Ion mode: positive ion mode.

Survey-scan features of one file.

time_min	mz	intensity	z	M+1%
9.13	118.964	6.8e0	-	-
9.15	293.038	2.4e1	-	-
9.15	490.264	2.3e1	-	-
9.15	321.050	2.2e1	-	-
9.15	297.091	1.8e1	-	-
9.15	181.936	1.6e1	-	-
9.15	127.043	1.3e1	-	-
9.15	727.243	1.1e1	-	-
9.15	146.959	8.1e0	-	-
9.15	410.182	7.1e0	-	-
9.17	589.048	2.6e1	-	-
9.17	101.075	1.4e1	-	-
9.17	149.943	1.1e1	-	-
9.17	239.011	9.1e0	-	-
9.17	153.133	8.1e0	-	-
9.18	268.138	1.6e1	-	-
9.18	110.983	1.2e1	-	-
9.20	142.994	2.2e1	-	-
9.23	465.730	3.0e0	-	-
9.25	102.015	1.1e1	-	-
9.27	178.993	1.9e1	-	-
9.27	102.510	1.5e1	-	-
9.27	124.958	9.1e0	-	-
9.27	109.515	5.1e0	-	-
9.27	100.443	3.1e0	-	-
9.28	183.974	6.1e0	-	-
9.28	101.667	3.0e0	-	-
9.30	111.527	9.1e0	-	-
9.30	101.072	8.1e0	-	-
9.30	149.028	6.1e0	-	-
9.32	153.964	1.6e1	-	-
9.32	116.975	1.1e1	-	-
9.34	125.968	2.7e1	-	-
9.34	149.952	1.4e1	-	-
9.34	183.935	1.0e1	-	-
9.34	172.176	1.0e1	-	-
9.35	108.519	1.5e1	-	-
9.35	297.088	1.4e1	-	-
9.35	211.440	7.1e0	-	-
9.37	418.226	1.9e1	-	-
